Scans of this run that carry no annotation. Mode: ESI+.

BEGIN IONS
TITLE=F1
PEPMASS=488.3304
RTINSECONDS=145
488.3336 100
471.3922 2
471.3683 3
470.4344 1
453.3867 4
453.3544 5
453.3354 5
453.2902 1
447.3309 3
445.2899 58
445.2586 2
439.3043 1
435.3963 3
435.3622 2
428.2820 2
428.2150 2
427.2789 48
421.3585 2
411.3552 2
407.3573 2
365.3214 5
341.3090 7
313.2856 2
313.2693 2
291.2803 1
215.1246 2
179.0295 2
161.0183 4
END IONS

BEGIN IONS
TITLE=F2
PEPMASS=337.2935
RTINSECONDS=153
337.2895 100
279.0970 3
59.0627 97
END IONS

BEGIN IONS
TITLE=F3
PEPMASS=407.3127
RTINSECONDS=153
407.3120 100
390.3264 1
390.2163 1
389.3422 3
389.3127 1
375.2788 3
372.2979 2
371.3086 1
347.1018 1
346.3423 1
346.3082 5
336.3422 1
333.2780 1
331.2866 1
324.1974 1
313.2710 2
301.1366 3
295.1917 1
222.1260 1
167.0925 1
149.0201 1
129.1004 5
127.0854 1
121.0975 1
87.0575 3
59.0621 2
END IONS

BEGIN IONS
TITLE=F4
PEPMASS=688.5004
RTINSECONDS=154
688.5082 100
671.4902 8
671.4519 3
671.3828 1
653.4635 30
628.3498 1
573.4731 1
547.3674 1
503.3027 4
483.3675 19
415.2296 14
397.2206 17
393.2973 1
245.1427 1
227.1274 8
184.0744 2
171.1008 1
133.0885 1
125.0974 1
END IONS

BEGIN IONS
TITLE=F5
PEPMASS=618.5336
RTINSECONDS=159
618.5350 8
477.3553 5
419.3705 5
418.3675 36
401.3409 11
400.3612 2
384.3348 12
383.3312 100
366.3201 4
365.3216 17
355.3348 4
271.2048 3
255.2126 3
161.1303 2
127.1103 2
END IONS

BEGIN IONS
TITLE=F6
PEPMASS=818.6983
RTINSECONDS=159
818.7067 11
801.5887 62
800.5963 6
800.5553 12
800.4932 15
800.4515 11
782.5815 4
782.4812 16
782.4446 5
758.5178 7
758.4653 8
677.4677 10
633.5886 10
633.5597 7
619.0307 8
618.5524 6
618.5314 11
437.2051 8
418.3662 37
401.3464 17
384.3485 8
384.3285 6
383.3341 100
365.3161 16
343.3174 6
184.0700 8
177.1095 4
133.0878 7
END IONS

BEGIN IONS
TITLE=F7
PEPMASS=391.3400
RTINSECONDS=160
279.1581 9
261.1516 2
167.0325 13
149.0222 100
113.1314 2
71.0864 2
END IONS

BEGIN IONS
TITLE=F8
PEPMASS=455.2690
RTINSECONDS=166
438.3615 3
438.3519 2
437.3433 4
414.2838 2
397.3042 5
395.2917 12
395.2454 19
321.2098 100
302.1433 2
88.1134 2
59.0621 42
END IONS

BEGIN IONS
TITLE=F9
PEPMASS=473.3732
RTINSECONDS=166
473.3746 100
456.3927 3
456.3324 8
438.4036 1
438.3534 1
430.3100 2
430.2898 9
413.2258 11
406.3250 3
396.2822 3
390.2086 3
301.1383 3
293.2343 2
228.1968 1
195.0946 1
161.0126 1
88.1119 5
59.0622 17
END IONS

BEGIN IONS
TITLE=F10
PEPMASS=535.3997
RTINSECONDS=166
535.4001 100
527.3901 5
526.8842 38
518.3679 7
517.4558 1
482.8691 2
475.3247 3
475.3119 2
475.2896 5
452.2187 1
447.3575 1
419.2343 4
406.2519 5
397.0313 1
394.3341 2
363.1742 1
313.3126 4
313.3058 2
307.1057 3
269.2741 6
265.1725 1
221.1306 2
177.1084 4
146.1020 1
133.0846 7
124.0837 1
117.0867 2
89.0599 7
END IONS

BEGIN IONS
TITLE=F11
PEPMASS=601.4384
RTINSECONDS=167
593.4320 12
592.9272 67
584.4818 27
584.3743 9
565.2693 9
557.3193 12
541.2347 100
540.2121 65
540.1881 24
454.3642 26
450.2743 8
426.3388 13
416.2534 39
415.2461 53
369.1944 9
327.1980 9
323.2464 13
323.1575 7
301.1436 25
265.1587 18
258.9391 6
221.1404 9
205.0702 7
177.1061 18
134.0901 16
133.0839 41
89.0611 23
59.0615 25
END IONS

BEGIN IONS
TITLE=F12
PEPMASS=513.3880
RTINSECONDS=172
513.3892 100
505.3750 9
504.8733 29
503.3061 1
496.3853 3
496.3610 2
468.3406 1
453.3321 2
453.3125 1
451.2277 2
397.2361 1
392.7385 1
384.7345 2
384.2366 3
357.3191 1
328.1992 4
327.2111 1
327.1970 3
313.3134 2
221.1467 1
221.1327 2
177.1113 5
155.0986 1
134.0871 1
133.0853 7
131.0678 1
89.0605 5
59.0621 3
END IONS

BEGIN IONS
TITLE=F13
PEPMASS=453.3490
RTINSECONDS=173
436.3943 4
436.3668 63
436.2956 12
435.3085 51
418.3365 23
417.3691 4
393.2601 19
393.1999 11
391.2711 4
333.1539 3
240.1527 43
239.1553 12
239.1442 9
195.1250 3
149.0243 7
133.0848 22
89.0648 5
59.0636 100
57.0736 3
END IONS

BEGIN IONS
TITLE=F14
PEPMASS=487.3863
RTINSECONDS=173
487.3883 100
469.3184 3
427.3190 6
420.3734 1
325.1761 2
301.1472 10
250.1909 2
209.0792 4
102.1238 4
89.1118 1
88.1133 4
59.0626 16
END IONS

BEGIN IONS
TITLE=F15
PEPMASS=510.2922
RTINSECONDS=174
510.2931 100
493.4140 17
493.3886 2
475.3721 1
469.3642 1
469.3321 1
469.3138 1
469.2802 1
452.2856 1
449.3682 1
449.3100 1
449.2365 40
409.2608 3
371.3049 2
283.1819 3
283.1658 3
221.1455 1
184.0724 3
177.1140 2
167.9772 4
133.0851 4
104.1057 2
89.0595 2
88.1113 1
59.0622 1
END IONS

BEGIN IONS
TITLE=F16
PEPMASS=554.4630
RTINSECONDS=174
554.4582 100
537.4327 25
537.1622 2
536.3937 1
519.1351 2
513.3176 1
478.1920 1
477.3251 1
439.3419 1
371.0989 15
356.0755 1
355.0712 11
343.3214 1
327.2161 1
327.1987 3
311.2836 1
299.2947 2
297.0798 1
281.0529 4
266.9967 5
223.0644 4
221.1303 1
207.0321 2
177.1085 2
133.0855 3
104.1087 1
89.0718 1
89.0583 1
END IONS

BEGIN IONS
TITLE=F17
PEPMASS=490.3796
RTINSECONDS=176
490.3826 100
488.8621 4
482.3782 7
481.8772 15
473.3568 8
473.2681 3
472.3798 5
455.3372 48
449.2996 5
447.2830 18
430.2929 11
429.2797 3
423.3507 3
417.2223 3
407.2399 3
391.3244 4
367.3233 3
349.2620 3
313.2668 3
299.2639 3
294.2224 3
285.2392 8
245.1371 4
233.1739 3
175.1309 2
173.1515 6
100.1122 4
59.0533 6
END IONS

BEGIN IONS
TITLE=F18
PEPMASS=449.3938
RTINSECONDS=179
449.3922 68
432.3098 2
414.3367 4
389.3499 7
368.3191 2
301.1413 3
184.0742 2
171.1532 2
59.0629 100
END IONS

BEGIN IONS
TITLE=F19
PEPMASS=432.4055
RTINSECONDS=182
432.4038 48
415.3214 8
415.2467 4
415.2111 4
397.3104 5
381.3144 12
379.2977 5
363.3042 100
340.3595 11
175.1118 2
159.1161 5
157.1004 8
119.0858 3
END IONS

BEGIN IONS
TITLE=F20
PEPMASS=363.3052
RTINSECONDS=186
363.3054 95
346.3030 66
328.2929 100
327.2894 3
272.2664 4
254.2553 17
253.2517 4
159.1163 5
157.1004 11
149.0225 3
95.0857 2
71.0873 2
57.0723 3
END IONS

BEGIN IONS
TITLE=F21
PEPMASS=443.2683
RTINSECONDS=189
443.2681 41
425.3731 15
383.2490 23
324.2284 3
323.2261 100
309.2104 36
256.2610 4
123.1159 2
END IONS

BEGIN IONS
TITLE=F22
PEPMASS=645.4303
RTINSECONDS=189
645.4391 31
585.3939 2
367.2823 12
301.1408 100
301.0753 2
END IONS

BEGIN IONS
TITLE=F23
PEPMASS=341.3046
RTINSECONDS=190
341.3050 12
324.3021 3
323.3271 4
323.2233 100
309.2707 9
304.9045 3
301.1382 21
291.2646 5
283.1018 4
273.1877 2
229.0342 4
220.9777 3
193.1349 3
174.9717 2
169.0806 3
167.0823 5
165.0679 4
153.0680 2
95.0911 2
91.0539 2
END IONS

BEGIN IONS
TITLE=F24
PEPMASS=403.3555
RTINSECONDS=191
403.3532 90
386.3397 9
386.3069 29
385.3693 7
385.3400 44
385.3112 7
371.2935 9
368.3390 2
368.3133 11
345.2227 6
341.3680 6
329.1512 8
255.1128 16
244.1995 9
244.1807 10
228.1981 12
227.1392 7
173.1379 9
151.1519 3
147.1127 4
125.1082 6
125.1024 6
119.0820 4
101.1079 5
101.0611 2
95.0845 5
83.0863 4
59.0629 100
END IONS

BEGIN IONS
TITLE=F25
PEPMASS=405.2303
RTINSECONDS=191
405.2283 83
388.3078 3
387.3211 4
369.3197 2
364.2503 13
345.3015 4
345.2197 7
341.2390 2
327.2919 4
323.2267 100
237.2308 4
59.0645 3
END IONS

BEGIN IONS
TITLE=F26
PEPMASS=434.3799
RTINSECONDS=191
434.3734 46
417.3551 81
399.3268 100
381.3130 9
374.2912 3
353.3176 8
325.2908 2
181.9508 2
167.0900 7
159.1160 2
149.0833 3
END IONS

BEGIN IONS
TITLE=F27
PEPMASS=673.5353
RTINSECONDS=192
673.5338 68
638.4748 2
613.5005 5
389.2617 6
367.2809 17
329.2422 100
END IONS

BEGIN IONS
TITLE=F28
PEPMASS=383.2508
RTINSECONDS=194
383.2556 28
365.3175 3
341.2357 2
323.3151 4
323.2254 100
301.1397 10
END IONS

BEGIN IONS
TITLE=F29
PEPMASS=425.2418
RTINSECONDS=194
425.2405 15
408.3473 2
408.3264 3
407.3935 2
407.3734 2
384.2836 5
384.2546 3
384.2283 16
367.2785 8
365.3242 5
365.2908 4
365.2531 6
343.1959 16
342.2362 3
324.2305 100
323.2281 27
240.1561 2
239.1491 2
133.0966 3
80.9488 5
59.0643 3
END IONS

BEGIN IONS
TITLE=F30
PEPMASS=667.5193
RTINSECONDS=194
667.5182 100
650.4642 2
649.4273 6
609.4330 4
607.4954 53
607.4132 2
607.3668 3
563.2512 2
552.5081 22
383.2437 5
351.3147 2
351.2981 1
324.2383 1
323.3132 9
323.2271 51
309.2106 11
184.0706 1
END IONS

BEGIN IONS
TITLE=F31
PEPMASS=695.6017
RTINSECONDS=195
677.4671 15
635.4832 4
635.4131 9
635.2184 5
583.3102 2
580.5366 100
413.2799 2
367.2946 3
351.3089 90
350.3010 5
329.2366 2
301.1344 2
185.0772 6
184.0704 7
END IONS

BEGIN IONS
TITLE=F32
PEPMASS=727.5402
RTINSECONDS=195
727.5400 22
668.5228 3
667.5179 100
607.4958 46
443.2708 16
383.2445 7
323.2264 24
309.2095 14
END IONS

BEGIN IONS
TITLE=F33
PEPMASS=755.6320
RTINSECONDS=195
755.6396 100
737.4763 8
720.5239 2
720.4992 3
711.5239 2
697.5038 3
697.4637 3
695.5151 7
695.4915 12
629.4879 4
614.4641 3
572.4142 2
471.1784 2
449.3480 2
439.3334 4
439.3102 6
413.2495 2
411.3274 5
411.3017 8
411.2491 10
365.2606 2
365.1433 6
339.2790 6
329.2461 3
301.1447 2
184.0717 2
159.1145 1
59.0601 3
END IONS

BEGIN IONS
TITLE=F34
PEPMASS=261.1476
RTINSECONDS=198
244.1939 15
227.1950 24
226.1718 14
222.9143 19
201.0590 5
200.0566 9
180.1743 17
160.0102 8
159.9994 22
159.0344 36
159.0026 8
158.9944 36
141.0119 38
140.0093 11
140.0009 25
99.9782 9
99.0110 3
98.9762 100
54.9996 9
54.9868 2
END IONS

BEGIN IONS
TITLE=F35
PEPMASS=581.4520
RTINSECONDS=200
563.4341 9
457.2847 17
439.3104 16
303.1775 17
303.1483 91
302.1441 100
301.1398 93
137.1292 5
59.0641 63
END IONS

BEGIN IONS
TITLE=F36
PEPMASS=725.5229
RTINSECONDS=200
725.5207 100
723.2087 1
717.5089 3
717.0421 1
717.0141 3
716.9899 3
665.5569 2
665.1946 1
542.5186 1
469.2996 1
457.2907 1
447.3415 2
413.2739 11
409.3183 1
409.2997 2
409.1898 1
391.2775 1
383.3178 1
341.3477 1
339.3013 1
339.2798 1
335.1917 1
335.1275 15
309.1924 1
221.1413 2
177.1111 3
133.0849 4
89.0567 2
END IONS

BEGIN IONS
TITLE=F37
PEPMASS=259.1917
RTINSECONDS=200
242.1714 3
242.1072 13
206.1204 12
200.0515 13
199.0652 6
159.0309 15
158.0123 100
157.9766 8
140.0006 7
131.0809 2
102.1224 8
98.9749 66
97.9930 4
71.0512 5
59.0622 11
END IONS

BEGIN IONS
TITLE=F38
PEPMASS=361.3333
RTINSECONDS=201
361.3282 100
344.1647 2
344.1463 2
343.3150 2
326.3163 3
325.2089 3
302.1420 6
301.1429 69
278.1629 3
257.0042 1
240.9871 8
167.1818 3
164.0764 21
163.0732 37
153.1218 2
137.0784 7
119.0680 3
105.0361 7
96.0882 2
85.0992 2
75.0422 4
71.0893 3
59.0653 3
59.0606 1
57.0711 4
END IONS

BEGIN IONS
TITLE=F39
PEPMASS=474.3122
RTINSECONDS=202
457.3600 30
457.2690 15
456.3986 11
439.3822 11
439.3450 66
433.2544 15
425.3608 11
418.2583 56
418.2417 31
415.2724 61
414.2957 31
414.2657 32
414.2473 16
413.2635 7
397.3223 11
391.3538 7
377.0021 7
362.1860 100
355.2408 5
343.3086 34
306.1239 51
302.1506 6
281.2138 6
250.0606 34
103.1426 5
88.1108 10
59.0687 5
57.0768 5
END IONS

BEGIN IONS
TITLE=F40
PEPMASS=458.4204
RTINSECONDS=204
458.4156 88
441.3713 4
441.3381 5
441.3187 6
440.3356 2
423.3742 10
409.3772 8
409.3454 9
399.3197 5
398.3586 2
398.3158 3
398.2892 5
391.3608 5
377.2995 8
366.4200 5
359.2953 5
324.2305 3
315.1721 8
173.0384 3
171.0308 2
109.1013 3
88.1124 100
59.0623 9
END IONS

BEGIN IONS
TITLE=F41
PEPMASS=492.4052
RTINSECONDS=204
492.4114 50
475.3758 5
475.2991 32
457.3416 4
419.2500 6
419.2292 10
418.2540 4
411.3128 3
411.0851 4
363.1729 26
315.2749 2
307.1288 2
307.1090 9
251.0324 2
102.1272 100
101.1094 3
60.0808 2
END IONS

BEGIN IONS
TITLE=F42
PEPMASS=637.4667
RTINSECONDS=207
637.4661 100
635.9340 1
635.4467 1
629.4572 7
628.9543 14
620.4551 1
577.3564 1
502.8135 1
494.2955 1
397.2463 1
385.3681 2
355.7958 1
353.2176 1
341.3396 1
309.1921 1
265.1630 1
221.1384 2
199.1240 1
177.1114 3
175.0956 1
155.0972 1
133.0848 5
89.0602 3
87.0453 1
END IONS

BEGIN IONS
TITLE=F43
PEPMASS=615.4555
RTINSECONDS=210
615.4554 100
608.3788 1
607.4409 6
606.9424 16
598.4221 1
547.3442 1
480.8029 2
472.2850 1
440.3355 1
397.2491 1
385.3699 1
353.2217 1
341.3365 2
309.1918 1
297.3136 1
265.1625 1
221.1360 2
199.1239 1
177.1120 4
175.0946 1
155.0986 1
133.0852 5
117.0918 1
89.0605 3
END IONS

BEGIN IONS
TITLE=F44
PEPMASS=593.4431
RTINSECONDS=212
593.4410 100
591.3519 1
585.4296 8
584.9290 18
576.4387 1
576.4008 1
564.3605 1
547.3167 1
463.3014 1
458.7825 2
450.2741 2
397.2467 1
385.3641 1
355.7916 1
353.2209 1
341.3420 2
309.1905 1
265.1605 1
243.1502 1
221.1386 2
177.1102 4
175.0971 1
133.0852 6
131.0692 1
117.0907 1
89.0598 4
87.0441 1
73.0667 1
END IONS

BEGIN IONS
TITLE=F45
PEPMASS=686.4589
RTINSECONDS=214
686.4598 20
545.4109 3
408.3134 4
391.2834 100
279.1579 31
261.1467 4
205.0841 7
167.0334 7
149.0224 28
END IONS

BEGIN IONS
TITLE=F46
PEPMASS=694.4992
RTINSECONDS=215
694.5044 100
677.5215 2
579.5329 92
415.2739 2
414.2729 3
184.0720 11
END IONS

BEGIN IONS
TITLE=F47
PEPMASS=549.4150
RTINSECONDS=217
549.4126 100
547.6654 1
547.3458 2
541.4087 6
540.9028 26
532.3915 1
520.3318 1
518.8845 1
503.3004 1
489.2528 9
415.2535 1
414.7598 2
406.2465 2
385.3690 2
353.2240 1
341.3470 2
317.1040 3
309.1919 1
265.1626 2
243.1512 1
221.1396 2
204.9799 1
199.1270 1
177.1123 5
155.0987 1
133.0846 6
124.0793 1
89.0595 3
END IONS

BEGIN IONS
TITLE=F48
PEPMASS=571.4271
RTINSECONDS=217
571.4294 100
563.4332 1
563.4146 3
562.9141 22
554.4662 1
554.4005 1
547.3387 1
513.2711 1
447.4081 1
443.8377 1
436.7734 2
428.2602 2
413.2660 5
386.2724 1
385.3695 1
353.2138 1
341.3410 1
301.1483 1
293.2276 1
265.1700 1
221.1396 1
199.1234 1
177.1116 4
133.0852 4
117.0906 1
89.0603 4
71.0870 1
59.0642 1
END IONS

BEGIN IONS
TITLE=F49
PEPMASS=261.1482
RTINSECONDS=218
244.2001 7
220.0885 16
219.1243 7
201.0605 25
200.0630 19
160.0345 28
159.9971 17
159.0317 6
159.0063 11
158.9920 15
141.0029 13
140.9948 8
139.9993 33
99.9793 13
99.0139 2
98.9751 100
95.0868 4
END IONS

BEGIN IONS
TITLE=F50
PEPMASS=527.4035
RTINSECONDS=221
527.4025 100
520.3345 2
519.3938 9
518.8866 40
510.3802 4
509.4464 1
503.3026 2
492.4108 1
459.2766 1
429.3939 1
415.2571 1
407.3406 3
397.2380 2
392.7487 3
385.3621 2
384.2353 5
355.7902 1
341.3423 3
297.3194 1
265.1612 3
221.1412 1
221.1339 2
199.1233 2
177.1113 6
155.0974 2
133.0858 8
89.0587 5
57.0713 1
END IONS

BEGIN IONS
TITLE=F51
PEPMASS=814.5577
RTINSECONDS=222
814.5530 100
796.5450 15
778.5223 1
673.5042 1
655.4918 1
644.4432 1
629.5535 1
414.2674 19
413.2650 20
341.3041 1
184.0728 9
END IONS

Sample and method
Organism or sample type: Mus musculus
Study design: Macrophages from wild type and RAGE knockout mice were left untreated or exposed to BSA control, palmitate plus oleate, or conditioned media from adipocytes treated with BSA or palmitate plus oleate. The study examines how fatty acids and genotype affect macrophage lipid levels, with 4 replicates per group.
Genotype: wild type
Material: macrophages
Treatment: BSA (control)
Method: QTOF positive mode
Dataset: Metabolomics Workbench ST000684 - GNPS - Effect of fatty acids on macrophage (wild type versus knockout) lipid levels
